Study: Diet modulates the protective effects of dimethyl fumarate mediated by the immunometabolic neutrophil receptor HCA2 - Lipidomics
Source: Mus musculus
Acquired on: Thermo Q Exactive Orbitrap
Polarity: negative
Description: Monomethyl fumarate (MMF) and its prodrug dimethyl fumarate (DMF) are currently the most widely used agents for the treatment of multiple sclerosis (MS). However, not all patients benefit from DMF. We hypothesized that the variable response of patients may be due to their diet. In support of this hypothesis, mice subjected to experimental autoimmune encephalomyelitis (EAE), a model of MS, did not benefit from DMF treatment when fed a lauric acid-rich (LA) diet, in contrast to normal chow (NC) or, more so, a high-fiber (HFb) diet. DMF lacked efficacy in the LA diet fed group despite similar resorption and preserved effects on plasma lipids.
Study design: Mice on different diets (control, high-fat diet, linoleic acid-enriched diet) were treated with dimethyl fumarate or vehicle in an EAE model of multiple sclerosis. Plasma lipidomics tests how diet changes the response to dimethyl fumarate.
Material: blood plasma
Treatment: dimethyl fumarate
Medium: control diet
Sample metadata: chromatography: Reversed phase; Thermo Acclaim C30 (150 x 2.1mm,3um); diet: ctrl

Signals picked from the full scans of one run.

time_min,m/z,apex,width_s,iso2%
19.49,752.906,7.5e4,83,-
19.49,837.079,5.9e4,108,-
19.49,644.903,5.1e4,54,-
19.49,551.917,4.3e4,83,-
19.49,988.726,4.3e4,19,-
19.49,658.892,4.1e4,70,-
19.49,582.883,3.9e4,198,-
19.53,792.863,4.6e5,98,6
19.53,698.876,1.1e5,83,-
19.53,728.862,1.0e5,86,-
19.53,660.875,9.3e4,97,-
19.53,768.902,5.5e4,121,-
19.53,782.916,4.3e4,95,-
19.58,860.851,3.2e5,98,-
19.58,850.822,1.3e5,98,-
19.58,741.867,7.5e4,134,-
19.58,956.871,5.5e4,65,-
19.58,809.854,5.4e4,132,-
19.58,1054.784,5.3e4,100,-
19.58,780.879,4.8e4,72,-
19.58,1024.860,4.6e4,68,-
19.58,1117.892,4.6e4,28,-
19.58,1397.950,4.5e4,22,-
19.58,1068.798,3.9e4,95,-
19.63,806.879,2.6e5,88,-
19.63,928.839,2.5e5,96,-
19.63,996.827,1.7e5,99,-
19.63,782.835,1.6e5,98,-
19.63,1064.815,1.0e5,103,-
19.63,918.810,1.0e5,98,41
19.63,796.850,8.7e4,87,-
19.63,864.838,8.0e4,83,-
19.63,648.856,7.5e4,70,-
19.63,932.826,7.3e4,99,-
19.63,820.895,7.3e4,100,-
19.63,888.883,6.5e4,83,-
19.63,834.852,6.3e4,100,-
19.63,712.892,6.0e4,81,-
19.63,784.832,5.8e4,92,-
19.63,1000.813,5.6e4,91,-
19.63,311.202,5.4e4,259,-
19.63,714.930,4.4e4,100,-
19.63,994.821,4.3e4,22,-
19.63,852.820,4.2e4,96,-
19.63,636.830,3.9e4,54,-
19.63,704.819,3.9e4,68,-
19.68,738.891,3.3e5,88,-
19.68,1423.967,2.5e5,20,36
19.68,714.847,2.2e5,100,32
19.68,874.867,2.0e5,98,-
19.68,942.855,1.6e5,98,-
19.68,605.891,1.2e5,142,-
19.68,657.891,9.6e4,70,-
19.68,1445.949,7.5e4,17,-
19.68,562.899,6.2e4,75,-
19.68,738.700,5.0e4,11,-
19.68,848.867,4.9e4,98,-
19.68,830.841,4.9e4,86,-
19.68,762.853,4.4e4,103,-
19.68,1513.934,4.1e4,17,-
19.72,537.902,1.1e5,133,-
19.72,782.726,1.0e5,11,-
19.72,736.721,7.6e4,11,-
19.72,861.856,5.5e4,75,-
19.72,1879.886,5.2e4,14,43
19.72,565.558,4.1e4,134,-
19.77,1449.982,7.6e5,17,-
19.77,1471.963,2.5e5,17,-
19.77,1539.951,1.5e5,17,45
19.77,1607.937,1.0e5,17,44
19.77,592.886,9.6e4,94,-
19.77,1675.927,9.5e4,17,47
19.77,1743.914,8.3e4,17,-
19.77,686.427,7.6e4,14,-
19.77,766.731,7.5e4,8,-
19.77,676.397,6.6e4,14,-
19.77,1811.900,5.9e4,14,-
19.77,1068.847,4.6e4,8,-
19.77,438.099,4.0e4,8,-
19.77,1014.744,4.0e4,14,-
19.82,1565.965,9.9e4,16,-
19.82,524.898,7.2e4,75,-
19.82,512.879,6.8e4,75,-
19.82,671.907,6.2e4,51,-
19.82,469.914,4.9e4,93,-
19.82,558.888,4.4e4,54,-
19.82,1701.943,4.1e4,16,-
19.82,595.862,4.0e4,83,-
19.86,1475.996,4.5e5,19,-
19.86,534.927,4.1e5,75,-
19.86,316.948,1.7e5,78,-
19.86,1497.978,1.5e5,16,-
19.86,616.930,1.0e5,78,-
19.86,1633.951,5.3e4,19,-
19.86,1769.927,4.3e4,16,-
19.86,453.927,3.9e4,65,-
19.91,1070.853,6.7e4,13,-
19.91,848.773,4.6e4,11,-
19.95,1044.839,9.6e4,16,-
19.95,976.837,9.6e4,13,-
19.95,1502.007,7.4e4,35,-
19.99,1092.904,1.5e5,13,-
19.99,1167.907,5.7e4,24,-
19.99,1118.922,4.6e4,10,-
19.99,1160.890,4.2e4,13,-
20.04,1066.889,9.2e4,8,-
20.04,752.715,9.1e4,11,-
20.08,1093.894,1.9e5,27,-
20.08,796.742,1.6e5,11,-
20.08,750.736,1.0e5,11,-
20.08,1046.853,6.0e4,24,-
20.08,398.951,4.4e4,78,-
20.13,1451.996,3.8e5,19,45
20.13,1119.907,2.7e5,24,-
20.13,1425.981,1.3e5,19,-
20.13,580.867,9.4e4,78,-
20.13,564.938,8.1e4,112,-
20.13,1187.895,7.7e4,22,-
20.13,442.895,6.2e4,75,-
20.13,1609.952,5.8e4,13,43
20.13,590.904,5.4e4,78,-
20.13,619.905,4.7e4,22,-
20.13,1323.869,4.0e4,16,-
20.13,568.841,4.0e4,22,-
20.17,1474.981,1.2e5,19,-
20.17,1067.881,7.4e4,24,25
20.17,1541.964,6.8e4,19,49
20.17,1161.882,5.2e4,27,-
20.17,1255.881,5.2e4,16,-
20.17,1677.939,4.3e4,19,-
20.21,1478.011,3.2e5,16,39
20.21,1499.994,1.1e5,16,-
20.21,1567.980,6.2e4,16,35
20.21,519.150,4.3e4,127,-
20.21,1635.968,4.3e4,16,48
20.26,452.924,4.0e5,78,-
20.26,1002.852,2.5e5,8,-
20.26,510.882,2.1e5,78,-
20.26,466.939,1.7e5,78,-
20.26,384.936,1.7e5,75,-
20.26,701.102,7.8e4,75,-
20.26,1504.025,7.7e4,21,40
20.26,548.943,7.0e4,75,-
20.26,769.091,6.4e4,145,-
20.26,496.950,5.4e4,78,-
20.26,522.915,4.5e4,78,-
20.31,729.678,6.2e4,11,-
20.31,972.864,4.7e4,19,-
20.35,977.839,6.1e4,14,-
20.35,810.756,4.5e4,11,-
20.40,978.851,6.6e5,13,26
20.40,1390.052,1.2e5,16,33
20.40,778.730,4.7e4,10,-
20.40,968.821,4.5e4,16,-
20.40,409.311,4.2e4,142,-
20.44,593.589,4.8e4,59,-
20.44,1081.896,4.5e4,22,-
20.44,975.767,4.2e4,10,-
20.44,949.752,4.2e4,10,-
20.48,952.836,2.1e5,13,-
20.48,1107.908,6.4e4,24,-
20.53,954.851,3.1e5,14,-
20.53,1094.921,1.4e5,11,-
20.53,1455.014,1.1e5,22,-
20.53,1427.995,8.2e4,22,-
20.53,1481.028,7.8e4,22,-
20.53,1015.834,4.8e4,11,-
20.58,656.886,5.7e5,14,-
20.58,602.914,4.2e5,16,4
20.58,724.874,3.7e5,14,-
20.58,670.902,2.6e5,16,-
20.58,928.836,2.2e5,16,-
20.58,792.861,2.2e5,14,-
20.58,510.882,2.1e5,16,30
20.58,738.890,1.9e5,14,-
20.58,646.857,1.7e5,14,-
20.58,378.153,1.5e5,22,-
20.58,806.877,1.3e5,16,-
20.58,714.845,1.3e5,14,-
20.58,339.200,1.2e5,292,-
20.58,990.852,1.0e5,8,-
20.58,874.865,9.9e4,16,-
20.58,616.930,9.0e4,16,-
20.58,605.889,8.5e4,14,-
20.58,780.746,8.1e4,19,-
20.58,592.885,8.1e4,16,-
20.58,660.873,7.2e4,14,-
20.58,564.937,7.0e4,14,-
20.58,701.102,7.0e4,16,-
20.58,648.855,6.5e4,14,-
20.58,1461.859,6.2e4,14,28
20.58,728.861,5.9e4,14,-
20.58,524.898,5.8e4,19,-
20.58,632.925,5.7e4,14,-
20.58,684.917,5.6e4,14,-
20.58,673.877,5.5e4,14,-
20.58,442.894,5.4e4,16,-
20.58,698.874,5.3e4,14,-
20.58,561.562,5.3e4,11,-
20.58,837.077,4.9e4,14,-
